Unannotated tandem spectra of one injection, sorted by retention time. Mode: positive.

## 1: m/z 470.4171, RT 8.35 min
{"data": [[137.039, 76], [191.011, 76], [226.200, 72], [227.185, 93], [245.065, 64], [270.231, 1000], [271.234, 243], [273.126, 64], [283.105, 64], [284.810, 68], [415.189, 54], [431.309, 68], [431.338, 81], [470.412, 97]]}

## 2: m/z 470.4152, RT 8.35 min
{"data": [[106.061, 35], [123.055, 34], [227.183, 70], [270.230, 1000], [271.235, 164], [288.239, 33], [470.412, 110]]}

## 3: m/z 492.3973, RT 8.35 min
{"data": [[175.014, 92], [177.072, 101], [181.065, 81], [206.875, 83], [211.080, 101], [226.199, 103], [270.230, 1000], [271.231, 220], [275.116, 108], [277.138, 94], [290.991, 97], [437.187, 176], [438.194, 88], [492.399, 826]]}

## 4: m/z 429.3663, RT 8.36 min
{"data": [[80.917, 233], [131.062, 185], [135.092, 132], [149.079, 122], [163.052, 95], [175.092, 199], [222.104, 162], [223.044, 99], [250.129, 109], [277.079, 95], [387.259, 97], [427.181, 249], [427.231, 238], [429.367, 1000]]}

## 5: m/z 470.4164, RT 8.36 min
{"data": [[123.018, 36], [226.202, 30], [227.184, 83], [270.230, 1000], [271.235, 230], [272.238, 39], [288.244, 155], [470.419, 96]]}

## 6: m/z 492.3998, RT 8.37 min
{"data": [[162.888, 31], [226.203, 60], [227.199, 40], [270.231, 1000], [271.233, 211], [327.159, 40], [492.401, 559]]}

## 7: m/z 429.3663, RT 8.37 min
{"data": [[80.917, 69], [99.016, 47], [133.079, 59], [137.116, 47], [149.110, 102], [161.086, 52], [211.132, 61], [293.215, 49], [369.184, 47], [386.974, 49], [411.357, 112], [427.202, 73], [427.301, 115], [429.368, 1000]]}

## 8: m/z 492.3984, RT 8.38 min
{"data": [[226.200, 69], [270.231, 1000], [271.233, 240], [492.400, 843]]}

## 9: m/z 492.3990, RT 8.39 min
{"data": [[270.229, 541], [271.235, 122], [492.399, 1000]]}

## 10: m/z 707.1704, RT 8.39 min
{"data": [[142.917, 31], [151.053, 32], [280.073, 47], [287.109, 44], [355.066, 31], [356.075, 34], [367.165, 34], [373.089, 31], [373.351, 46], [437.130, 31], [453.434, 31], [492.411, 37], [521.316, 31], [707.171, 1000]]}

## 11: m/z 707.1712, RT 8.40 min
{"data": [[207.017, 12], [225.026, 15], [226.035, 15], [266.991, 18], [281.036, 12], [285.995, 12], [356.071, 18], [357.059, 17], [372.100, 16], [373.090, 24], [446.120, 15], [447.110, 31], [705.401, 21], [707.170, 1000]]}

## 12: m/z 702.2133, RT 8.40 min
{"data": [[207.015, 329], [223.048, 386], [225.029, 444], [281.044, 300], [284.996, 288], [297.068, 268], [341.012, 265], [355.058, 735], [359.020, 243], [371.096, 1000], [373.094, 431], [429.086, 409], [430.084, 268], [445.116, 435]]}

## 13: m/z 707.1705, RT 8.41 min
{"data": [[123.015, 9], [181.070, 10], [266.986, 17], [286.997, 9], [299.041, 9], [343.015, 12], [356.054, 12], [371.097, 16], [372.094, 15], [373.093, 12], [430.087, 13], [447.114, 14], [448.113, 10], [707.170, 1000]]}

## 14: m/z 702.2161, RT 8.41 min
{"data": [[207.017, 256], [209.014, 134], [223.048, 360], [225.029, 148], [266.987, 175], [281.037, 482], [297.073, 165], [299.049, 178], [355.061, 854], [359.028, 236], [371.095, 1000], [373.100, 221], [429.086, 156], [445.118, 496]]}

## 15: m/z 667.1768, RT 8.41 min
{"data": [[181.026, 84], [184.872, 105], [266.988, 233], [284.997, 122], [299.049, 79], [341.011, 219], [355.061, 283], [356.072, 85], [359.020, 310], [418.984, 96], [429.083, 1000], [430.084, 204], [431.070, 196], [452.725, 87]]}

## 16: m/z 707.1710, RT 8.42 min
{"data": [[80.918, 11], [207.020, 10], [283.039, 15], [303.095, 10], [355.057, 15], [356.061, 11], [361.023, 13], [371.094, 20], [372.095, 12], [373.090, 29], [446.134, 11], [447.109, 28], [705.563, 11], [707.171, 1000]]}

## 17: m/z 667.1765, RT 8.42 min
{"data": [[149.023, 171], [160.062, 127], [177.071, 221], [221.073, 153], [224.153, 147], [239.084, 156], [341.010, 260], [355.061, 260], [356.057, 168], [357.057, 133], [359.014, 292], [429.084, 1000], [430.084, 392], [431.089, 192]]}

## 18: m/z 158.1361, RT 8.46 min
{"data": [[102.063, 170], [130.936, 64], [141.020, 64], [142.101, 53], [158.133, 1000]]}

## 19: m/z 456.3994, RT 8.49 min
{"data": [[82.914, 215], [142.098, 412], [169.065, 102], [174.127, 240], [208.895, 114], [209.062, 162], [254.073, 102], [263.035, 97], [267.103, 94], [308.257, 87], [312.968, 90], [342.765, 162], [429.880, 119], [456.405, 1000]]}

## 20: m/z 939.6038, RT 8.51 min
{"data": [[225.059, 74], [237.084, 64], [272.038, 72], [297.188, 75], [412.754, 68], [473.183, 77], [477.246, 75], [736.052, 72], [743.564, 85], [773.587, 72], [803.918, 66], [937.594, 153], [937.875, 72], [939.595, 1000]]}

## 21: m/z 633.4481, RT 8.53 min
{"data": [[80.918, 254], [193.071, 125], [211.074, 208], [216.925, 122], [238.027, 128], [267.111, 120], [288.196, 128], [422.737, 168], [480.684, 122], [567.780, 125], [599.005, 148], [631.293, 137], [631.354, 125], [633.450, 1000]]}

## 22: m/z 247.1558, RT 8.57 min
{"data": [[124.062, 1000], [125.063, 103], [148.066, 62], [247.152, 127]]}

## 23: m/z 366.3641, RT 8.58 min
{"data": [[80.918, 142], [100.049, 79], [120.028, 75], [123.019, 176], [125.070, 68], [184.866, 103], [197.058, 97], [217.104, 70], [221.065, 73], [284.284, 231], [285.292, 70], [321.190, 72], [324.148, 72], [366.368, 1000]]}

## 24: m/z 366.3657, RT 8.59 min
{"data": [[80.916, 93], [81.039, 62], [82.913, 69], [93.040, 64], [107.060, 62], [192.092, 67], [193.065, 62], [198.845, 67], [264.192, 72], [284.282, 322], [285.285, 123], [332.127, 74], [346.090, 64], [366.369, 1000]]}

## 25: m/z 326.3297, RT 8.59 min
{"data": [[99.012, 86], [137.031, 82], [149.074, 75], [177.067, 73], [209.145, 75], [224.089, 73], [233.884, 73], [236.011, 86], [237.098, 86], [242.840, 75], [265.138, 75], [267.120, 125], [291.075, 84], [326.333, 1000]]}

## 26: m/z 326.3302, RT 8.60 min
{"data": [[83.053, 46], [90.949, 71], [98.034, 59], [126.035, 52], [137.036, 81], [149.113, 44], [183.054, 47], [184.867, 58], [185.061, 50], [185.870, 50], [200.109, 43], [225.095, 64], [324.316, 60], [326.332, 1000]]}

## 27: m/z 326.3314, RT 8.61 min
{"data": [[123.013, 41], [123.053, 41], [124.997, 39], [138.037, 41], [156.093, 57], [158.944, 67], [184.873, 47], [212.183, 45], [265.088, 56], [267.106, 72], [269.131, 76], [284.902, 42], [324.325, 62], [326.329, 1000]]}

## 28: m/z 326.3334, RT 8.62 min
{"data": [[79.025, 70], [83.018, 86], [90.946, 183], [94.011, 81], [107.061, 125], [117.041, 71], [123.091, 71], [151.099, 95], [191.050, 70], [197.060, 114], [233.027, 101], [285.799, 71], [324.133, 75], [326.333, 1000]]}

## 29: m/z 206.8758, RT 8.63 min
{"data": [[80.917, 328], [84.013, 92], [110.011, 221], [124.063, 912], [125.045, 246], [147.982, 185], [148.063, 564], [150.045, 354], [165.093, 1000], [166.039, 118], [166.076, 426], [167.077, 159], [189.045, 267]]}

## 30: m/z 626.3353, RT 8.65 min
{"data": [[82.914, 47], [247.891, 54], [267.926, 54], [269.923, 65], [274.918, 119], [287.935, 63], [330.949, 47], [334.932, 59], [414.963, 52], [455.974, 50], [541.018, 59], [622.030, 162], [623.031, 1000], [624.032, 501]]}

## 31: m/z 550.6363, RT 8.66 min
{"data": [[97.946, 177], [163.052, 167], [189.140, 186], [217.001, 172], [233.142, 247], [233.178, 172], [261.133, 191], [265.088, 181], [270.229, 177], [271.101, 167], [298.339, 1000], [320.932, 163], [326.982, 214], [365.042, 167]]}

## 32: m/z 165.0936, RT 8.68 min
{"data": [[83.031, 324], [84.012, 123], [107.022, 126], [124.061, 905], [125.051, 190], [148.067, 482], [165.094, 1000]]}

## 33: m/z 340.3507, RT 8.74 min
{"data": [[81.040, 44], [83.055, 59], [95.058, 107], [97.073, 135], [114.064, 68], [121.077, 59], [128.084, 60], [135.094, 74], [149.113, 44], [177.144, 46], [303.294, 161], [321.305, 249], [322.308, 66], [338.335, 1000]]}

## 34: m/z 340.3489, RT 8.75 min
{"data": [[83.055, 62], [95.056, 68], [97.036, 78], [100.047, 57], [111.090, 49], [121.075, 46], [123.092, 44], [149.112, 62], [303.292, 116], [304.298, 55], [321.308, 204], [322.309, 114], [338.333, 1000], [340.348, 399]]}

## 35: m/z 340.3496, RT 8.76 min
{"data": [[83.055, 70], [97.074, 58], [100.048, 47], [109.075, 60], [121.076, 39], [123.092, 41], [128.082, 35], [135.096, 35], [303.294, 106], [304.294, 47], [321.304, 264], [322.308, 135], [338.333, 1000], [340.348, 817]]}

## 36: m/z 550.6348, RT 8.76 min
{"data": [[221.096, 275], [244.828, 275], [254.233, 246], [271.098, 246], [286.003, 240], [298.334, 1000], [305.245, 240], [317.323, 246], [324.136, 287], [334.223, 234], [352.808, 281], [476.286, 281], [490.190, 240], [547.435, 380]]}

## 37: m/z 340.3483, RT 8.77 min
{"data": [[81.039, 37], [83.056, 51], [95.057, 25], [97.072, 45], [100.047, 59], [111.090, 47], [114.066, 55], [123.090, 23], [135.091, 23], [303.293, 35], [321.306, 123], [322.314, 33], [338.333, 525], [340.348, 1000]]}

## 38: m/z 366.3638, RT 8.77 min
{"data": [[80.916, 104], [123.016, 135], [137.036, 128], [139.093, 92], [149.111, 72], [159.100, 65], [163.049, 113], [177.064, 75], [227.202, 77], [237.099, 65], [265.142, 77], [284.284, 68], [311.141, 77], [366.366, 1000]]}

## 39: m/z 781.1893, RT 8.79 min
{"data": [[141.134, 166], [178.976, 143], [184.867, 233], [197.991, 159], [225.046, 133], [247.151, 130], [271.107, 156], [361.025, 153], [363.023, 179], [467.268, 163], [509.689, 159], [777.626, 133], [779.620, 156], [781.194, 1000]]}

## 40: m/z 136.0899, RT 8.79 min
{"data": [[121.061, 106], [136.090, 1000]]}

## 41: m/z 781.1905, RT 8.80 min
{"data": [[123.018, 74], [184.874, 111], [247.123, 91], [267.110, 74], [300.989, 74], [329.153, 109], [355.071, 75], [356.063, 157], [357.058, 72], [371.154, 72], [601.915, 88], [610.930, 77], [779.477, 112], [781.187, 1000]]}

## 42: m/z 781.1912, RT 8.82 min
{"data": [[109.073, 38], [147.044, 53], [183.047, 35], [208.016, 64], [228.991, 38], [256.142, 45], [293.875, 52], [371.104, 63], [419.226, 40], [447.124, 38], [726.594, 39], [777.570, 42], [779.522, 36], [781.192, 1000]]}

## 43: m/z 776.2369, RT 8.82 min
{"data": [[207.011, 364], [223.048, 321], [225.046, 315], [284.999, 576], [299.049, 612], [355.058, 1000], [359.015, 424], [371.093, 618], [372.089, 418], [373.075, 345], [429.094, 582], [431.184, 521], [445.121, 345], [669.569, 315]]}

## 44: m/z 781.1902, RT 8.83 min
{"data": [[121.044, 21], [266.987, 30], [269.968, 30], [286.993, 21], [299.044, 30], [355.073, 25], [357.055, 34], [372.087, 38], [387.128, 20], [430.081, 24], [447.113, 23], [505.100, 22], [779.570, 24], [781.189, 1000]]}

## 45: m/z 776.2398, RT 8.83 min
{"data": [[223.050, 260], [266.981, 317], [281.040, 373], [284.992, 218], [297.072, 322], [298.074, 262], [299.049, 234], [355.063, 687], [356.055, 232], [359.019, 288], [371.091, 1000], [372.097, 210], [373.089, 266], [446.113, 268]]}

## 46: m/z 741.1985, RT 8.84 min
{"data": [[149.021, 470], [207.012, 371], [221.067, 532], [281.036, 835], [282.040, 379], [299.050, 1000], [326.964, 267], [355.059, 389], [359.024, 383], [415.036, 377], [429.082, 511], [503.108, 837], [504.110, 621], [505.097, 497]]}

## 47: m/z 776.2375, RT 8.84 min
{"data": [[207.013, 270], [223.048, 505], [266.985, 482], [281.038, 535], [297.070, 282], [299.051, 292], [341.009, 315], [355.064, 1000], [371.093, 933], [372.094, 510], [429.085, 310], [445.111, 410], [447.103, 223], [503.114, 278]]}

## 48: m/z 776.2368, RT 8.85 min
{"data": [[266.987, 498], [281.041, 747], [297.079, 347], [355.061, 800], [356.065, 613], [357.055, 320], [359.016, 538], [371.099, 1000], [372.091, 498], [373.096, 382], [445.111, 916], [446.105, 418], [447.110, 507], [519.132, 355]]}

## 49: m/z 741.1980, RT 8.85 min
{"data": [[147.044, 263], [149.026, 437], [281.041, 1000], [299.053, 740], [300.053, 393], [301.050, 390], [341.013, 295], [355.064, 468], [429.090, 324], [430.076, 283], [503.109, 309], [504.104, 407], [505.105, 373], [562.515, 289]]}

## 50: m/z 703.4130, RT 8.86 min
{"data": [[212.092, 95], [311.105, 119], [359.893, 106], [365.189, 139], [366.766, 128], [394.222, 95], [477.228, 141], [496.269, 126], [497.272, 101], [645.365, 185], [667.803, 88], [671.384, 242], [701.295, 99], [703.413, 1000]]}

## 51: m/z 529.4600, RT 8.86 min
{"data": [[179.077, 100], [190.886, 124], [209.068, 93], [226.866, 102], [245.211, 98], [283.254, 117], [291.074, 98], [291.107, 93], [450.968, 105], [497.239, 117], [510.216, 90], [527.256, 127], [527.449, 227], [529.460, 1000]]}

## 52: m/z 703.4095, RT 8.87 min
{"data": [[181.062, 122], [236.842, 88], [239.102, 90], [289.967, 90], [344.781, 103], [366.901, 109], [385.182, 96], [392.132, 88], [429.081, 103], [518.343, 88], [538.279, 98], [568.968, 94], [671.390, 175], [703.414, 1000]]}

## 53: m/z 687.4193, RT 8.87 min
{"data": [[90.946, 77], [111.097, 75], [183.042, 143], [195.092, 112], [211.112, 77], [236.190, 84], [295.143, 136], [330.910, 77], [340.923, 77], [342.160, 86], [384.158, 79], [684.428, 105], [685.437, 194], [687.411, 1000]]}

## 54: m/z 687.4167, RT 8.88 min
{"data": [[123.014, 50], [159.049, 29], [175.130, 35], [179.048, 29], [242.832, 45], [326.928, 29], [516.970, 34], [626.270, 33], [653.514, 29], [684.376, 50], [685.312, 42], [685.433, 111], [685.539, 52], [687.418, 1000]]}

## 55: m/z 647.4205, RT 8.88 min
{"data": [[165.095, 108], [173.057, 111], [197.099, 135], [279.079, 153], [313.153, 159], [329.152, 140], [336.181, 111], [341.109, 217], [479.227, 198], [533.362, 138], [535.288, 132], [598.641, 151], [644.528, 111], [647.420, 1000]]}

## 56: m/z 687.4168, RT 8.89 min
{"data": [[80.916, 35], [107.058, 30], [190.874, 49], [239.077, 36], [335.173, 28], [349.194, 29], [369.165, 36], [377.025, 29], [402.181, 30], [429.081, 34], [639.984, 31], [652.117, 31], [685.433, 109], [687.416, 1000]]}

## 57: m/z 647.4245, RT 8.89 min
{"data": [[207.076, 114], [235.083, 134], [245.121, 126], [256.072, 106], [269.042, 109], [302.858, 136], [329.156, 111], [339.219, 102], [423.168, 448], [644.021, 181], [644.531, 151], [645.345, 257], [645.549, 121], [647.424, 1000]]}

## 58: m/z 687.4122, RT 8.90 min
{"data": [[300.118, 44], [348.020, 45], [349.154, 47], [373.075, 50], [449.227, 44], [519.256, 50], [520.214, 47], [553.367, 44], [585.547, 46], [684.369, 59], [685.449, 176], [685.510, 106], [685.580, 85], [687.415, 1000]]}

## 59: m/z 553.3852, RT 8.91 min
{"data": [[193.069, 60], [200.842, 31], [209.067, 35], [298.336, 83], [299.338, 51], [313.169, 47], [355.068, 34], [550.629, 1000], [551.285, 50], [551.391, 43], [551.631, 379], [553.387, 280]]}

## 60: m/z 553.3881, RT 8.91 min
{"data": [[181.091, 30], [216.914, 32], [277.131, 32], [298.334, 93], [313.173, 103], [314.172, 43], [315.179, 48], [323.133, 32], [351.163, 30], [550.628, 1000], [551.286, 63], [551.631, 595], [553.389, 853]]}

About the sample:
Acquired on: maXis
Sample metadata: run type: blank
Title: 20200205 FecalKit LCMS Evaluation
